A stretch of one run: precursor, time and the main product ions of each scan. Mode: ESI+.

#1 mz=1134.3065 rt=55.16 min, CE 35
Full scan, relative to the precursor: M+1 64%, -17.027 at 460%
(517.492, 11)
(529.239, 15)
(575.377, 21)
(577.818, 13)
(603.144, 16)
(809.355, 14)
(900.184, 11)
(953.053, 8)
(971.380, 42)
(972.409, 14)
(984.636, 25)
(1003.562, 31)
(1073.762, 25)
(1090.439, 28)
(1097.819, 100)
(1106.065, 6)
(1113.434, 9)
(1114.557, 31)
(1115.637, 39)

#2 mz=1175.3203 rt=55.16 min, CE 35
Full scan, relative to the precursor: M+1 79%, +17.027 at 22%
(453.916, 32)
(484.211, 23)
(573.222, 30)
(617.325, 91)
(639.056, 68)
(653.080, 37)
(675.468, 70)
(681.724, 34)
(684.023, 55)
(701.038, 10)
(703.337, 33)
(724.590, 14)
(746.590, 47)
(762.118, 16)
(781.721, 63)
(783.056, 10)
(846.855, 100)
(848.010, 51)
(892.519, 15)
(907.239, 25)
(949.564, 15)
(1010.903, 56)
(1012.442, 30)
(1088.642, 19)
(1090.365, 14)
(1131.868, 11)
(1157.388, 33)

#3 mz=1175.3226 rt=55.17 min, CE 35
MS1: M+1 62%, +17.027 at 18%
(365.960, 71)
(423.168, 17)
(441.028, 27)
(451.121, 51)
(452.860, 31)
(506.451, 100)
(596.837, 20)
(613.175, 40)
(616.888, 45)
(617.787, 33)
(665.754, 14)
(707.857, 18)
(743.190, 42)
(762.383, 19)
(778.611, 35)
(808.235, 19)
(907.869, 32)
(926.118, 55)
(955.414, 16)
(969.130, 36)
(993.080, 40)
(1007.116, 17)
(1011.662, 15)
(1052.052, 35)
(1067.872, 26)
(1131.804, 24)
(1139.775, 26)
(1157.869, 69)

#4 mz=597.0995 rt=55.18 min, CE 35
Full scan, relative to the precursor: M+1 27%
(283.028, 2)
(302.237, 5)
(389.077, 7)
(433.140, 29)
(464.074, 3)
(500.945, 2)
(502.313, 5)
(509.265, 3)
(511.246, 15)
(527.700, 2)
(537.679, 2)
(553.147, 100)
(578.150, 8)
(579.310, 3)

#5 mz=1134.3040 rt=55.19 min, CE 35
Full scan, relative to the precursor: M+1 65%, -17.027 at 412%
(541.106, 58)
(585.223, 39)
(676.702, 92)
(686.975, 25)
(788.794, 25)
(807.855, 48)
(809.721, 100)
(874.584, 20)
(884.536, 32)
(891.954, 51)
(972.891, 43)
(1013.775, 44)
(1059.940, 59)
(1063.411, 71)
(1071.412, 53)
(1076.590, 46)
(1079.939, 81)
(1084.476, 17)
(1098.851, 17)
(1102.653, 73)
(1117.181, 88)

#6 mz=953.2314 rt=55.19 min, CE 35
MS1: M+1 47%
(271.062, 37)
(272.080, 20)
(433.133, 7)
(434.092, 5)
(475.252, 2)
(519.186, 89)
(520.162, 100)
(686.476, 3)
(704.418, 6)
(916.378, 2)
(934.332, 15)

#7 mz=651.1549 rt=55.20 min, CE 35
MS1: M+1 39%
(271.066, 100)
(272.125, 16)
(403.193, 2)
(433.111, 5)
(475.128, 3)
(519.189, 60)
(520.162, 14)
(565.128, 6)

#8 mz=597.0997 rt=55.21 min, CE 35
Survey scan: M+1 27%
(301.289, 4)
(302.349, 2)
(389.078, 6)
(433.053, 29)
(464.379, 4)
(502.133, 5)
(510.216, 3)
(511.195, 16)
(525.587, 2)
(527.761, 4)
(535.754, 3)
(553.260, 100)
(568.222, 2)
(578.252, 7)
(579.180, 5)

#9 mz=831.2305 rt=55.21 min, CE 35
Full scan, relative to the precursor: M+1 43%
(271.140, 85)
(277.073, 2)
(313.118, 6)
(433.125, 10)
(475.227, 4)
(501.234, 2)
(519.148, 100)
(561.103, 2)
(583.219, 7)
(650.915, 4)
(745.266, 3)
(813.302, 4)

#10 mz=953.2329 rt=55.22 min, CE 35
(271.099, 37)
(272.072, 22)
(433.119, 5)
(434.083, 5)
(475.656, 2)
(519.171, 87)
(520.214, 100)
(686.353, 5)
(704.349, 7)
(934.301, 12)

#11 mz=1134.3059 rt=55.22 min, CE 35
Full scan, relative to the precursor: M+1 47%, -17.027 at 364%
(345.351, 10)
(465.441, 27)
(471.460, 46)
(660.550, 28)
(680.214, 81)
(725.759, 79)
(761.300, 92)
(855.866, 24)
(987.908, 16)
(1017.414, 25)
(1019.782, 72)
(1025.741, 34)
(1057.484, 65)
(1073.427, 100)
(1085.114, 36)
(1091.491, 15)
(1116.635, 49)
(1118.471, 48)

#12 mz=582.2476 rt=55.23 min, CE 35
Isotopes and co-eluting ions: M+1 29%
(257.269, 6)
(331.208, 3)
(373.236, 55)
(374.170, 37)
(399.312, 4)
(417.174, 53)
(418.274, 30)
(435.180, 7)
(478.166, 3)
(489.194, 4)
(495.343, 5)
(496.413, 9)
(520.308, 3)
(537.250, 73)
(538.238, 100)
(539.400, 3)
(564.217, 50)

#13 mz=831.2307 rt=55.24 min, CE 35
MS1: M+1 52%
(271.149, 80)
(301.185, 4)
(313.133, 6)
(433.205, 8)
(475.194, 4)
(501.389, 3)
(519.255, 100)
(561.264, 3)
(583.171, 9)
(651.129, 3)
(745.219, 3)
(781.401, 2)
(813.251, 4)

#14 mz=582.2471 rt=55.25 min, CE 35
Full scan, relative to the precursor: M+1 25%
(373.113, 62)
(374.157, 43)
(391.249, 4)
(399.071, 2)
(399.976, 2)
(417.187, 45)
(418.156, 45)
(435.265, 3)
(477.547, 3)
(478.410, 3)
(493.436, 2)
(495.444, 3)
(496.277, 9)
(520.283, 2)
(536.659, 3)
(537.351, 60)
(538.346, 100)
(563.469, 3)
(564.412, 5)

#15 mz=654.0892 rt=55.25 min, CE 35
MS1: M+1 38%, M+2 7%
(271.074, 36)
(272.060, 50)
(273.159, 44)
(274.109, 21)
(317.115, 16)
(329.224, 9)
(339.209, 8)
(359.149, 13)
(369.348, 9)
(413.284, 8)
(425.013, 11)
(434.257, 8)
(444.260, 11)
(478.330, 9)
(491.052, 100)
(520.064, 8)
(521.224, 37)
(522.191, 58)
(553.193, 14)
(588.524, 8)
(591.021, 18)
(593.135, 11)
(604.369, 12)
(608.020, 44)
(608.971, 29)
(611.316, 8)
(636.177, 46)
(637.352, 33)

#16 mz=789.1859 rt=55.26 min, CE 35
(231.121, 6)
(272.777, 11)
(286.997, 23)
(288.331, 7)
(291.273, 6)
(320.902, 6)
(339.265, 35)
(359.112, 10)
(377.122, 13)
(395.210, 100)
(461.405, 9)
(519.276, 6)
(541.288, 24)
(563.484, 7)
(581.140, 10)
(585.494, 8)
(607.243, 11)
(626.311, 23)
(638.739, 11)
(639.533, 10)
(656.360, 10)
(685.344, 10)
(727.336, 25)
(745.390, 25)
(753.095, 41)
(757.366, 5)
(770.257, 7)
(771.155, 59)

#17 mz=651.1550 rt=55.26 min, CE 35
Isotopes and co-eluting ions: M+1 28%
(271.089, 100)
(272.110, 14)
(403.145, 2)
(433.116, 5)
(475.157, 3)
(519.115, 60)
(520.160, 14)
(565.090, 6)

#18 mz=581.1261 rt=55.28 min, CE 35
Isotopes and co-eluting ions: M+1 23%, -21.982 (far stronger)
(373.116, 56)
(391.178, 3)
(399.234, 5)
(417.157, 44)
(477.306, 4)
(495.310, 8)
(537.258, 100)

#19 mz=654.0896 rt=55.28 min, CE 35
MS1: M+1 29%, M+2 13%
(271.316, 66)
(272.210, 72)
(273.219, 53)
(317.247, 45)
(339.117, 20)
(443.127, 15)
(444.144, 30)
(473.439, 13)
(490.505, 17)
(491.334, 100)
(509.102, 16)
(520.222, 39)
(521.553, 61)
(522.343, 83)
(523.379, 16)
(553.278, 37)
(579.537, 21)
(588.436, 17)
(590.193, 47)
(591.222, 30)
(595.303, 15)
(608.022, 100)
(609.087, 62)
(610.667, 21)
(618.735, 18)
(623.344, 20)
(636.272, 99)
(637.391, 100)

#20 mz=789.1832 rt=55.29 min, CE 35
(229.022, 10)
(231.181, 13)
(255.260, 23)
(287.194, 11)
(288.002, 8)
(289.232, 17)
(303.235, 15)
(359.115, 18)
(376.820, 15)
(387.147, 10)
(395.173, 100)
(482.180, 12)
(486.965, 12)
(541.160, 19)
(582.654, 18)
(607.130, 18)
(612.554, 9)
(625.077, 22)
(642.971, 9)
(667.174, 9)
(685.266, 38)
(703.326, 9)
(727.238, 56)
(734.103, 12)
(753.168, 66)
(756.215, 9)
(770.529, 50)
(771.367, 42)

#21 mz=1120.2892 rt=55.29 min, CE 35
(410.285, 39)
(446.408, 19)
(449.042, 8)
(538.275, 33)
(560.221, 9)
(563.016, 10)
(583.418, 29)
(601.681, 42)
(661.460, 71)
(848.376, 14)
(858.313, 33)
(903.694, 28)
(935.652, 70)
(956.075, 34)
(957.347, 27)
(958.270, 52)
(1047.565, 10)
(1061.810, 100)
(1071.389, 14)
(1101.620, 48)
(1104.467, 17)
(1105.409, 26)

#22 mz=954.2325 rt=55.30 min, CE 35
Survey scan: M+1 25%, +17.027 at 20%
(271.110, 31)
(271.988, 21)
(273.123, 11)
(398.245, 3)
(433.235, 9)
(433.999, 6)
(435.201, 7)
(474.961, 3)
(476.100, 5)
(519.178, 67)
(520.215, 74)
(521.156, 100)
(560.778, 3)
(593.117, 3)
(611.244, 3)
(685.492, 2)
(686.197, 4)
(687.358, 8)
(705.221, 9)
(789.036, 4)
(815.159, 2)
(866.288, 3)
(917.408, 4)
(935.349, 20)
(936.357, 4)

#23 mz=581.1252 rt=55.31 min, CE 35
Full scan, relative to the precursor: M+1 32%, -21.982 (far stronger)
(331.184, 2)
(373.177, 55)
(391.209, 3)
(399.186, 3)
(417.216, 44)
(477.239, 3)
(495.281, 7)
(519.281, 2)
(537.195, 100)

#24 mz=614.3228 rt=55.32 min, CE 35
(311.157, 22)
(314.948, 6)
(344.742, 9)
(346.051, 17)
(363.044, 14)
(394.252, 23)
(395.175, 10)
(420.278, 100)
(421.208, 35)
(431.214, 20)
(431.869, 35)
(434.285, 22)
(448.426, 8)
(449.089, 33)
(450.088, 40)
(466.318, 6)
(467.411, 6)
(504.049, 5)
(510.140, 14)
(526.971, 8)
(528.029, 14)
(569.601, 13)
(570.459, 11)
(589.116, 5)
(595.789, 64)
(596.430, 15)
(597.308, 8)
(599.699, 5)

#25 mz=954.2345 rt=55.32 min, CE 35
(271.065, 39)
(272.094, 19)
(273.116, 16)
(314.242, 3)
(378.997, 5)
(416.013, 4)
(433.013, 6)
(434.128, 3)
(435.140, 3)
(455.379, 3)
(519.185, 70)
(520.159, 90)
(521.174, 100)
(522.275, 6)
(686.659, 4)
(687.441, 4)
(704.316, 6)
(705.295, 10)
(791.372, 4)
(824.782, 3)
(892.983, 5)
(900.482, 4)
(909.456, 6)
(910.804, 3)
(917.446, 7)
(921.803, 3)
(925.079, 3)
(935.482, 17)

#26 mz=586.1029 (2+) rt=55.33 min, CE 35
(256.204, 8)
(283.161, 12)
(315.231, 20)
(395.126, 57)
(396.108, 10)
(407.418, 8)
(434.193, 10)
(439.383, 17)
(449.062, 14)
(454.201, 18)
(498.023, 10)
(506.162, 14)
(511.325, 9)
(513.365, 9)
(527.321, 23)
(541.349, 37)
(542.375, 16)
(549.625, 18)
(567.283, 100)
(568.362, 49)
(569.170, 11)
(577.191, 9)
(594.802, 14)
(611.855, 19)
(612.694, 62)
(723.043, 9)
(775.864, 30)
(776.919, 13)

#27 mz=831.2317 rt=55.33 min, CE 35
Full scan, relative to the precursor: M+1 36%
(271.064, 90)
(272.165, 16)
(301.080, 10)
(313.113, 3)
(433.136, 10)
(475.187, 3)
(519.123, 100)
(520.126, 24)
(561.217, 3)
(583.252, 9)
(584.161, 3)
(651.030, 4)
(745.089, 5)
(813.329, 4)

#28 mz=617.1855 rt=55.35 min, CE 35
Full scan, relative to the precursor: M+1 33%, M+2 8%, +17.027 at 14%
(285.052, 6)
(303.147, 4)
(315.285, 15)
(350.382, 4)
(380.313, 6)
(395.303, 5)
(397.424, 4)
(423.402, 6)
(435.064, 5)
(436.211, 14)
(449.933, 7)
(451.151, 8)
(452.245, 6)
(453.059, 11)
(454.138, 6)
(469.235, 11)
(554.404, 5)
(555.400, 6)
(568.868, 5)
(569.505, 11)
(571.416, 6)
(572.457, 21)
(573.298, 22)
(581.233, 19)
(588.949, 6)
(598.534, 48)
(599.367, 100)
(600.567, 5)

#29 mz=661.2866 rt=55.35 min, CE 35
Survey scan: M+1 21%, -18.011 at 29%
(307.026, 14)
(309.233, 6)
(355.370, 8)
(377.221, 15)
(381.198, 6)
(412.362, 7)
(413.274, 11)
(416.473, 8)
(417.187, 8)
(459.176, 11)
(460.427, 8)
(468.551, 8)
(476.373, 7)
(508.797, 20)
(538.683, 11)
(567.451, 7)
(598.358, 7)
(599.504, 11)
(613.380, 8)
(617.464, 26)
(619.195, 9)
(624.374, 14)
(625.216, 9)
(629.433, 100)
(642.425, 46)
(643.097, 21)
(643.701, 60)
(646.374, 8)

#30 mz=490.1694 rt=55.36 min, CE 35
(147.063, 12)
(271.132, 39)
(272.173, 42)
(308.277, 4)
(309.113, 20)
(317.157, 7)
(320.282, 2)
(341.235, 27)
(342.269, 100)
(343.362, 54)
(429.759, 3)
(431.280, 2)
(444.252, 2)
(445.354, 4)
(446.193, 4)
(449.119, 2)
(460.355, 3)
(467.652, 2)
(471.319, 15)
(472.230, 16)

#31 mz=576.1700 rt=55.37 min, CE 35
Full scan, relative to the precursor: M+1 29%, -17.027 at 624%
(212.923, 2)
(323.133, 4)
(359.719, 2)
(362.010, 2)
(382.666, 3)
(389.285, 3)
(395.209, 62)
(396.156, 9)
(397.211, 7)
(405.248, 5)
(412.317, 2)
(414.091, 23)
(415.161, 4)
(448.958, 5)
(474.341, 2)
(487.139, 20)
(496.140, 100)
(496.908, 4)
(500.436, 2)
(534.213, 4)
(535.337, 8)
(549.648, 2)
(553.282, 11)
(556.192, 4)
(559.350, 7)
(560.379, 14)
(560.989, 3)
(569.194, 3)

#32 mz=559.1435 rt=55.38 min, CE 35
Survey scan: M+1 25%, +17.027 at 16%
(223.154, 7)
(244.036, 8)
(251.130, 15)
(271.180, 14)
(326.822, 8)
(338.048, 9)
(354.295, 9)
(361.306, 16)
(390.014, 9)
(393.386, 10)
(396.233, 11)
(405.070, 12)
(415.282, 10)
(429.132, 10)
(466.670, 8)
(471.112, 13)
(481.135, 9)
(498.769, 16)
(512.425, 14)
(513.572, 16)
(515.359, 44)
(522.347, 34)
(523.250, 36)
(526.244, 18)
(528.111, 7)
(540.354, 30)
(541.275, 100)
(549.390, 15)

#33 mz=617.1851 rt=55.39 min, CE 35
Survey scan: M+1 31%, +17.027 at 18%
(271.147, 4)
(315.306, 10)
(366.726, 3)
(386.996, 3)
(418.257, 4)
(422.327, 5)
(434.981, 3)
(436.302, 13)
(437.231, 6)
(452.328, 4)
(453.064, 3)
(464.403, 4)
(469.360, 10)
(470.407, 3)
(526.428, 3)
(530.875, 4)
(556.425, 4)
(569.422, 4)
(571.655, 3)
(572.453, 11)
(573.371, 14)
(580.636, 4)
(581.386, 5)
(589.623, 6)
(597.673, 6)
(598.426, 24)
(599.378, 100)
(600.594, 4)

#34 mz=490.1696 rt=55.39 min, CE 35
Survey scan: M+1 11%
(146.982, 15)
(271.165, 62)
(272.185, 49)
(308.317, 6)
(309.141, 26)
(317.213, 8)
(341.170, 25)
(342.240, 100)
(343.357, 32)
(368.450, 2)
(386.357, 5)
(391.299, 2)
(404.290, 5)
(429.761, 3)
(445.388, 2)
(448.408, 4)
(449.213, 4)
(453.320, 2)
(460.196, 4)
(471.293, 18)
(472.356, 16)

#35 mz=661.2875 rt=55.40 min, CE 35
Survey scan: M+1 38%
(302.327, 7)
(315.058, 9)
(353.323, 12)
(428.489, 7)
(446.339, 11)
(477.392, 9)
(498.292, 10)
(504.396, 7)
(511.562, 9)
(520.322, 7)
(531.512, 9)
(538.188, 11)
(555.369, 9)
(571.383, 7)
(575.324, 11)
(581.416, 9)
(587.036, 7)
(589.280, 10)
(603.377, 11)
(615.293, 9)
(616.824, 11)
(617.520, 10)
(619.366, 16)
(625.259, 10)
(628.730, 22)
(629.436, 80)
(642.732, 32)
(643.436, 100)

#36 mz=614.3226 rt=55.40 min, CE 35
(311.176, 15)
(315.139, 8)
(316.184, 8)
(345.242, 17)
(346.031, 15)
(363.830, 11)
(394.265, 8)
(395.166, 7)
(420.257, 54)
(421.332, 20)
(430.891, 18)
(432.018, 29)
(434.473, 21)
(447.789, 8)
(448.925, 23)
(450.050, 38)
(466.058, 8)
(509.909, 11)
(527.906, 26)
(531.551, 9)
(552.436, 7)
(553.799, 7)
(569.210, 25)
(570.440, 20)
(581.086, 8)
(588.516, 10)
(595.372, 19)
(596.184, 100)

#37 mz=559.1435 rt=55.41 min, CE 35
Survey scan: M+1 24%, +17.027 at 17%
(250.954, 10)
(260.831, 8)
(271.229, 12)
(278.032, 12)
(336.308, 8)
(379.310, 11)
(386.325, 32)
(395.062, 9)
(414.246, 12)
(434.500, 9)
(455.065, 13)
(467.447, 12)
(469.496, 9)
(472.405, 10)
(485.314, 9)
(495.194, 13)
(512.245, 17)
(513.336, 18)
(514.197, 20)
(515.385, 41)
(521.448, 11)
(522.244, 26)
(523.586, 39)
(528.067, 8)
(529.515, 10)
(540.234, 71)
(541.254, 100)
(542.329, 19)

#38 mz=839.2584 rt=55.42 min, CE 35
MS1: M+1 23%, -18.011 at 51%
(286.120, 14)
(301.065, 100)
(302.140, 37)
(457.165, 15)
(467.293, 11)
(505.157, 12)
(506.287, 14)
(507.296, 12)
(514.253, 13)
(519.278, 39)
(548.989, 28)
(550.134, 32)
(564.291, 10)
(590.489, 15)
(659.530, 19)
(662.750, 10)
(675.448, 21)
(691.435, 35)
(736.108, 10)
(794.379, 13)
(795.299, 17)
(803.389, 29)
(806.404, 14)
(807.060, 12)
(807.695, 10)
(820.482, 100)
(821.528, 34)
(830.609, 11)

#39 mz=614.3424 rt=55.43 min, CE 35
(287.221, 6)
(311.275, 12)
(312.281, 6)
(315.172, 10)
(346.155, 11)
(363.709, 13)
(383.111, 6)
(405.026, 7)
(420.217, 58)
(421.290, 33)
(432.242, 12)
(434.359, 12)
(447.830, 11)
(449.136, 25)
(450.065, 63)
(453.483, 7)
(460.121, 7)
(467.549, 7)
(477.476, 7)
(509.739, 9)
(527.158, 7)
(528.068, 22)
(566.026, 7)
(569.523, 41)
(570.513, 8)
(586.628, 6)
(595.682, 100)
(596.442, 57)

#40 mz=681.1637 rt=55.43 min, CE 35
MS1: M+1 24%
(258.086, 4)
(286.069, 9)
(301.111, 100)
(463.202, 5)
(505.155, 4)
(549.129, 47)
(595.213, 5)
(648.315, 2)
(662.303, 7)
(663.352, 3)

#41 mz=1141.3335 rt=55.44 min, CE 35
(374.007, 31)
(489.917, 46)
(495.254, 22)
(497.427, 16)
(519.044, 84)
(560.572, 75)
(582.929, 24)
(693.304, 62)
(729.321, 100)
(762.555, 37)
(812.026, 34)
(841.377, 54)
(874.379, 33)
(913.898, 22)
(933.313, 15)
(936.936, 53)
(959.519, 42)
(978.667, 26)
(993.578, 41)
(994.664, 50)
(1037.388, 33)
(1055.749, 24)
(1064.367, 34)
(1077.429, 27)
(1090.363, 31)
(1096.667, 84)
(1097.305, 49)
(1108.779, 19)

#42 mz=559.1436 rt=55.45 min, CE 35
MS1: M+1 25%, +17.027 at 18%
(260.913, 9)
(292.996, 9)
(311.223, 13)
(379.027, 18)
(387.276, 11)
(397.112, 12)
(407.292, 9)
(417.127, 16)
(425.510, 9)
(433.503, 10)
(485.328, 15)
(493.426, 10)
(511.213, 10)
(513.437, 8)
(515.370, 14)
(521.770, 10)
(523.295, 10)
(527.170, 13)
(528.409, 14)
(529.437, 11)
(530.172, 9)
(531.469, 13)
(532.247, 13)
(537.814, 12)
(541.258, 100)
(542.266, 54)
(546.289, 10)
(550.727, 27)

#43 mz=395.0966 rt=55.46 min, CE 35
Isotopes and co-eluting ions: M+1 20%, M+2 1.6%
(119.041, 4)
(126.938, 2)
(146.954, 100)
(165.054, 4)
(231.083, 2)
(291.123, 13)
(377.236, 13)

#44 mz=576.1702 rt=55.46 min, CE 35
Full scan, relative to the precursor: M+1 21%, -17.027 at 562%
(395.121, 100)
(410.294, 3)
(557.666, 17)
(558.769, 43)

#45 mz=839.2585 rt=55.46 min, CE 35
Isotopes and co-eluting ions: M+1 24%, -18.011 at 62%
(271.219, 30)
(301.161, 80)
(302.118, 56)
(303.178, 39)
(355.345, 13)
(397.424, 14)
(402.324, 17)
(405.204, 16)
(461.011, 11)
(473.678, 12)
(511.281, 10)
(549.235, 31)
(550.215, 74)
(551.192, 29)
(573.415, 18)
(582.292, 25)
(619.437, 13)
(655.079, 20)
(665.625, 17)
(675.378, 100)
(730.400, 29)
(741.286, 15)
(786.517, 12)
(794.278, 17)
(795.379, 19)
(819.931, 12)
(820.657, 40)
(821.440, 34)

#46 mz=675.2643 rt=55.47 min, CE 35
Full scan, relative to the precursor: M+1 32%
(492.327, 8)
(615.552, 3)
(625.430, 4)
(639.382, 10)
(643.307, 6)
(657.330, 100)

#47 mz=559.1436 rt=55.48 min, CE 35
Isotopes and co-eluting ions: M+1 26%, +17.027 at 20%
(230.829, 10)
(267.257, 13)
(293.264, 25)
(294.276, 10)
(304.349, 15)
(311.224, 14)
(323.268, 11)
(349.135, 8)
(374.439, 10)
(387.278, 14)
(397.088, 13)
(407.370, 11)
(415.174, 13)
(434.444, 10)
(441.365, 9)
(449.685, 11)
(485.287, 15)
(497.165, 10)
(514.506, 11)
(515.387, 40)
(516.450, 11)
(528.474, 13)
(532.134, 15)
(541.310, 76)
(542.381, 100)
(548.264, 16)
(550.226, 12)
(551.539, 33)

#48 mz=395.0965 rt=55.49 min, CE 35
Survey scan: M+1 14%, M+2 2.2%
(119.051, 5)
(127.020, 3)
(146.983, 100)
(165.070, 5)
(231.029, 3)
(291.113, 13)
(377.086, 16)

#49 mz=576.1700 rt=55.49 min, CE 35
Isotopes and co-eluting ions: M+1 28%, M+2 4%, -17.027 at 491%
(395.154, 100)
(410.246, 5)
(557.501, 11)
(558.570, 45)

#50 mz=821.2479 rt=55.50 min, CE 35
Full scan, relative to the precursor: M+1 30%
(271.137, 92)
(313.138, 3)
(433.080, 11)
(475.166, 3)
(501.044, 3)
(519.172, 100)
(573.262, 8)
(735.197, 4)
(803.397, 5)

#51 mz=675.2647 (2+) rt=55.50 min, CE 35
(492.309, 9)
(625.385, 4)
(639.284, 8)
(643.335, 7)
(657.338, 100)

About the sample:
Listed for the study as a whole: Petroselinum crispum, blank sample
Acquired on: LTQ-FT (Thermo Fisher Scientific)
Sample: organism: Petroselinum crispum; treatment: cultivation shelf grown; cultivar: Paramount; tissue: shoot
Project: LC-MS analysis of parsley
